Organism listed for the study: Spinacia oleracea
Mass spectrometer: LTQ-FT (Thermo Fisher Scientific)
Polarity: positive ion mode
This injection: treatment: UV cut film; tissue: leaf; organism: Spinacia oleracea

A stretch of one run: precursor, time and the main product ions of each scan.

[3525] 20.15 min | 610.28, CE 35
397.27 999; 448.20 996; 577.17 240; 449.26 214; 398.24 211; 195.08 158;
365.25 144; 436.16 115; 368.21 113; 236.15 96; 578.26 81; 366.30 46;
174.23 36; 437.27 31

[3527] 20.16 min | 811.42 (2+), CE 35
736.58 999; 680.08 615; 666.05 181; 1164.48 177; 722.63 176; 737.45 154;
1165.50 126; 788.01 126; 1222.44 99; 1065.43 92; 1221.42 91; 680.85 68;
727.58 64; 793.02 62; 1166.55 58; 994.33 56; 1066.52 54; 793.89 50;
723.60 46; 666.91 45; 788.85 38; 308.17 33

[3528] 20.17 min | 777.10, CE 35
606.72 999; 748.36 576; 607.45 572; 745.58 554; 761.69 496; 718.62 488;
759.72 480; 682.36 445; 737.81 376

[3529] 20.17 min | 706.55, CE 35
607.00 999; 682.25 631; 662.80 558; 512.06 518; 653.98 512; 683.41 500;
612.25 432; 658.28 372; 684.39 369; 665.80 350

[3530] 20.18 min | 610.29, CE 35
397.16 999; 448.13 997; 398.23 254; 577.21 230; 449.17 212; 195.11 164;
365.18 151; 436.14 136; 368.12 128; 236.24 97; 578.27 97; 366.17 64;
224.14 35; 434.13 30

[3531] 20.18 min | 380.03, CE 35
311.98 999; 311.06 266; 310.01 72

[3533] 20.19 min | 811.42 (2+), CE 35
736.65 999; 680.36 423; 679.73 321; 737.43 227; 1164.43 206; 666.02 203;
722.68 182; 1165.49 168; 788.48 116; 681.06 108; 1065.36 106; 1222.50 104;
1221.47 96; 787.72 75; 1066.43 73; 727.77 58; 1166.55 57; 793.48 56;
666.85 56; 723.46 51; 308.30 48; 994.39 43

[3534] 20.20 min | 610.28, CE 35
448.21 999; 397.18 960; 398.28 248; 577.19 234; 449.17 232; 195.06 192;
365.22 145; 436.09 127; 368.14 101; 236.15 87; 578.28 83; 366.26 50;
174.19 38; 434.32 35

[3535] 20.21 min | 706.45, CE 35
607.00 999; 658.28 722; 682.18 500; 683.09 350; 680.69 340; 684.11 333;
611.93 328; 668.44 328; 688.96 254; 654.37 233

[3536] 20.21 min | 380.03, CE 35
311.99 999; 311.17 386; 310.03 87

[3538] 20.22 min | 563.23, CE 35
533.56 999; 401.29 635; 432.23 309; 343.43 300; 553.73 250; 534.53 228;
340.36 220; 347.47 210; 415.59 196; 488.22 141; 538.29 133; 430.19 116;
545.06 113; 225.31 112; 207.40 107; 314.20 106; 499.30 102; 449.57 93;
352.03 89; 442.77 84; 470.35 79; 516.74 48

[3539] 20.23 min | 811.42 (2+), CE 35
736.52 999; 680.04 662; 1164.42 208; 737.47 176; 1165.46 135; 1221.52 123;
666.47 121; 665.77 115; 723.04 110; 788.44 102; 1065.36 99; 680.96 99;
787.83 81; 792.97 80; 722.27 76; 727.74 71; 1222.55 71; 1166.43 61;
1066.30 61; 994.35 49; 995.42 35; 793.92 31

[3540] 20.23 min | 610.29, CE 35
448.22 999; 397.23 927; 449.19 242; 577.27 220; 398.20 210; 195.13 183;
365.25 132; 436.11 123; 368.25 99; 578.37 92; 236.09 83; 366.35 46;
434.26 35

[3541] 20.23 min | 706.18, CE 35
606.85 999; 611.98 911; 684.23 457; 685.34 394; 682.68 390; 658.14 388;
691.33 382; 668.67 372

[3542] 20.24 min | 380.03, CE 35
311.98 999; 311.19 438; 310.12 112

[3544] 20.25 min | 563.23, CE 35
533.81 999; 431.96 817; 514.38 644; 438.48 393; 545.02 345; 505.29 337;
361.70 335; 511.15 327; 256.26 298; 386.20 271; 387.10 251; 389.30 204;
401.43 195; 207.35 194; 388.41 194; 521.05 183; 218.02 161; 314.99 118

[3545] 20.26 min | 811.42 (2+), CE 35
736.51 999; 680.45 448; 679.71 331; 666.04 239; 737.40 201; 1164.44 189;
723.01 140; 1165.48 133; 788.07 127; 1221.41 103; 1065.38 90; 793.19 89;
1222.44 82; 722.26 82; 1066.37 58; 994.33 45; 727.62 45; 1166.62 39;
681.44 34; 308.21 34; 1223.45 33; 728.50 31

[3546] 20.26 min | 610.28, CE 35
448.19 999; 397.20 865; 398.23 247; 577.23 228; 449.21 226; 195.06 172;
365.19 151; 436.06 144; 368.18 104; 578.24 92; 236.16 75; 366.26 50;
437.23 37; 434.12 33; 592.25 31

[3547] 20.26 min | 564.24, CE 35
534.90 999; 524.80 806; 538.89 621; 546.09 518; 419.39 463; 351.43 419;
234.35 329; 542.68 308; 352.12 305; 244.97 281; 406.98 280; 308.35 277;
350.63 267; 532.00 248; 433.34 242; 392.22 238; 445.09 229; 333.18 210;
298.12 199; 251.58 191; 226.18 180; 514.86 161

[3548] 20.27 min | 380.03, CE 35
311.98 999; 310.99 225; 310.00 64

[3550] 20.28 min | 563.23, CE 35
534.10 999; 386.16 554; 545.31 513; 533.27 390; 434.31 356; 519.80 310;
530.96 292; 516.15 268; 466.37 236; 315.15 234; 456.03 230; 207.23 218;
433.66 214; 446.34 182; 553.47 174; 430.21 160; 272.48 155; 459.84 142;
181.08 139; 463.13 122; 328.22 104; 458.30 104

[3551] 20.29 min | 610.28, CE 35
397.22 999; 448.20 961; 398.20 268; 449.29 245; 577.20 213; 195.12 170;
365.21 134; 436.12 125; 368.13 113; 236.17 97; 578.27 85; 434.21 44;
366.25 43; 174.10 30

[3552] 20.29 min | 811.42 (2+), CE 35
737.10 999; 736.33 930; 679.71 685; 680.47 677; 666.09 389; 788.21 377;
1164.43 336; 1165.48 250; 1221.54 190; 723.09 171; 722.39 160; 1065.35 150;
1222.48 126; 1066.46 109; 727.58 98; 994.39 92; 793.50 86; 1166.52 75;
308.20 72; 666.95 71; 671.56 69; 728.64 59

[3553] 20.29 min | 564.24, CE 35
535.17 999; 531.52 830; 547.84 787; 459.85 698; 545.96 690; 400.85 624;
474.38 576; 521.18 511; 392.36 487; 482.84 423; 522.80 376; 354.92 356;
431.17 308; 233.19 227; 433.00 189; 503.34 187; 266.31 187; 350.15 187;
200.94 167; 520.07 167; 535.84 137; 498.99 117

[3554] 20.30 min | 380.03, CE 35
311.94 999; 310.98 295; 309.93 82

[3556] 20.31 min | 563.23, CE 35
534.20 999; 441.80 898; 545.12 543; 349.37 471; 488.69 419; 313.30 418;
251.42 382; 498.63 356; 475.85 343; 269.38 233; 308.62 222; 191.10 208;
372.47 198; 527.16 191; 548.28 190; 461.05 182; 466.21 163; 384.90 155;
390.01 147; 503.26 139; 322.92 130; 472.64 94

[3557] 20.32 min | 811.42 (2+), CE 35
736.59 999; 680.01 661; 666.03 208; 737.45 191; 1164.46 190; 722.64 171;
1165.46 165; 680.94 137; 788.62 103; 1221.49 101; 1065.39 87; 1222.48 83;
787.80 81; 1066.50 78; 793.97 60; 727.63 59; 793.11 56; 666.94 53;
728.53 51; 994.41 48; 723.65 48; 995.43 38

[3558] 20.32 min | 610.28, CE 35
448.18 999; 397.19 994; 577.20 249; 398.20 222; 449.23 222; 195.10 167;
365.21 153; 436.10 137; 368.17 133; 236.18 102; 578.26 81; 366.23 49;
174.19 35; 591.24 31

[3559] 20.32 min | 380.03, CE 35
311.95 999; 311.07 391; 309.99 88

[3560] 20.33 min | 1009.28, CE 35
347.02 999; 339.10 330; 670.88 247; 919.57 231; 508.83 190; 809.51 140;
821.98 109; 992.26 97; 846.85 78; 984.36 69; 574.18 68; 331.05 58;
662.74 56; 692.62 54; 635.53 51; 885.97 50; 955.19 48; 782.41 46;
582.12 46; 598.84 43; 321.09 39; 846.24 38

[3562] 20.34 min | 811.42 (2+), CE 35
736.58 999; 680.10 638; 666.11 218; 737.53 195; 1164.47 190; 722.57 165;
788.12 153; 1165.42 145; 680.97 107; 1221.54 97; 1222.46 77; 1065.40 66;
1066.46 58; 666.93 56; 994.38 53; 1166.51 46; 793.73 45; 728.23 44;
793.11 44; 788.96 42; 1223.46 36; 723.45 35

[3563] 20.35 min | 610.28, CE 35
448.19 999; 397.18 954; 398.19 259; 449.15 243; 577.21 205; 195.10 181;
365.23 137; 436.12 127; 368.19 110; 578.31 97; 236.16 88; 366.25 55;
174.23 36; 434.14 31; 224.15 31

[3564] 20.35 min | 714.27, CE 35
696.98 999; 685.41 832; 643.87 681; 396.49 515; 605.32 506

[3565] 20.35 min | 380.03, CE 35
311.97 999; 311.06 293; 310.07 88

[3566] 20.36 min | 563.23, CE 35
531.54 999; 533.91 777; 441.98 615; 315.08 576; 545.09 531; 554.46 477;
553.66 383; 460.93 358; 431.78 354; 505.43 320; 340.65 274; 316.19 196;
245.46 187; 456.57 180; 543.29 171; 367.89 163; 319.20 154; 535.31 148;
483.36 146; 350.32 138; 381.56 91; 517.29 88

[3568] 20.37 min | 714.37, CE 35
697.01 999; 695.26 430; 685.56 346; 678.38 248; 560.97 234

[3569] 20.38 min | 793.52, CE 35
774.39 999; 772.31 640; 747.80 399; 742.17 320; 753.50 255; 750.60 234

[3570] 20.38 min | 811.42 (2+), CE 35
736.58 999; 680.02 639; 737.54 250; 666.09 225; 1164.45 193; 788.01 160;
723.05 148; 680.93 143; 1165.45 141; 722.29 105; 1222.49 98; 1221.42 96;
1065.34 70; 793.12 64; 727.63 62; 1166.45 55; 1066.44 51; 308.23 44;
994.36 42; 788.94 42; 667.04 42; 794.13 41

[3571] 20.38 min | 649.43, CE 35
633.81 999; 632.38 175; 634.77 140; 561.39 122; 359.99 107; 635.86 93

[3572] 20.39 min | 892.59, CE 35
870.72 999; 868.82 667; 856.50 444; 831.34 263; 875.85 263; 869.88 245;
747.58 243; 832.74 237; 741.94 226

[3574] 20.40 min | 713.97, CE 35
697.06 999; 685.66 391; 561.06 326; 359.97 305; 690.95 296; 643.71 277;
695.17 252

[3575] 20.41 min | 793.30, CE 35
750.79 999; 774.22 781; 761.42 430; 772.28 430; 770.17 367; 359.99 349;
715.62 340

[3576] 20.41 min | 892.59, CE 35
870.95 999; 868.74 832; 873.00 625; 847.73 623; 866.68 520; 876.20 357;
796.46 316; 748.03 298

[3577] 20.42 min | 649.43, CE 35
633.78 999; 561.02 361; 631.95 191; 359.97 164; 634.60 119; 396.39 83

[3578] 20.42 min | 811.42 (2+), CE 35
736.96 999; 736.24 755; 680.41 651; 679.71 482; 666.13 383; 1164.44 306;
788.09 269; 1165.45 236; 722.60 217; 1221.53 142; 1222.53 141; 1065.32 135;
793.54 125; 1066.50 112; 728.03 105; 667.02 90; 723.49 74; 789.10 73;
1166.57 63; 994.43 60; 681.32 52; 727.28 52

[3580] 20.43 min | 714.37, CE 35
697.17 999; 695.45 382; 685.30 350; 690.95 286; 700.03 232

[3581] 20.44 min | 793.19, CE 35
774.47 999; 747.97 526; 750.87 523; 761.06 298; 770.92 295; 760.03 259;
359.93 228; 768.93 226; 764.30 220

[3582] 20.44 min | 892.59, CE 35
871.04 999; 868.74 463; 876.38 284; 866.56 277; 860.65 262

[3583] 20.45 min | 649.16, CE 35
633.78 999; 561.02 209; 551.94 172

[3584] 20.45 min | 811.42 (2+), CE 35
736.52 999; 680.33 390; 679.71 358; 666.07 238; 722.63 226; 737.50 226;
788.09 191; 1164.42 179; 1165.44 128; 1221.45 117; 680.95 114; 793.13 111;
1065.37 103; 1222.45 83; 1066.45 58; 728.02 55; 793.94 54; 1166.47 49;
308.17 45; 666.97 42; 994.40 42; 727.33 35

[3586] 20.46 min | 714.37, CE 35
697.04 999; 685.28 547; 695.19 536; 561.25 490; 678.45 485; 690.88 353;
359.97 322

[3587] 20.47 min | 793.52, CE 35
774.51 999; 772.55 812; 747.83 390; 750.96 360; 764.88 321

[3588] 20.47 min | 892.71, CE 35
871.17 999; 868.67 727; 870.38 645; 856.52 485; 854.49 407; 860.63 347;
875.86 340; 872.18 334; 859.01 324; 764.70 309; 848.82 299; 864.45 276;
851.85 271

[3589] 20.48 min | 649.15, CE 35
633.67 999; 561.04 151; 632.08 124; 634.53 98; 359.94 87

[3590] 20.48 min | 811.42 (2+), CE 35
736.29 999; 680.02 995; 736.97 971; 666.04 386; 1164.48 337; 722.60 285;
788.00 236; 1165.48 223; 680.82 211; 1221.43 168; 1222.46 147; 1065.32 133;
994.39 103; 727.61 94; 723.49 92; 793.75 84; 792.99 78; 1066.43 75;
1166.46 69; 666.89 67; 308.23 54; 728.25 46

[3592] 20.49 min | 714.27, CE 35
685.46 999; 561.07 866; 697.07 684; 695.33 602; 643.58 546; 678.45 481

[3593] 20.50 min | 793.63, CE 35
774.21 999; 750.65 417; 772.25 412; 771.05 339; 774.93 319

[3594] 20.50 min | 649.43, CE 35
633.81 999; 635.05 277; 561.04 270; 360.03 136; 623.46 120; 607.72 91

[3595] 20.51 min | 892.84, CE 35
871.31 999; 868.77 668; 747.78 526; 860.35 295; 864.60 285; 870.68 270;
796.45 267; 847.28 263; 856.75 255

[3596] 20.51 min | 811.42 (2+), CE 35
736.57 999; 680.05 660; 722.69 206; 1164.46 194; 737.47 184; 680.93 158;
1165.46 149; 666.41 142; 788.54 101; 787.81 86; 1065.39 84; 1221.49 83;
665.74 80; 793.24 74; 1222.52 73; 1066.40 68; 727.65 45; 1166.45 44;
728.42 42; 994.43 40; 1223.50 39; 794.10 33

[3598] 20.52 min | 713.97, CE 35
696.97 999; 643.55 310; 697.76 274; 561.03 235; 359.99 211; 686.02 160;
685.35 156

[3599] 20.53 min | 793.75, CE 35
774.65 999; 750.93 849; 747.92 524; 764.64 392

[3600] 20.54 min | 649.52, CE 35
633.73 999; 561.21 258; 634.77 127; 473.27 100
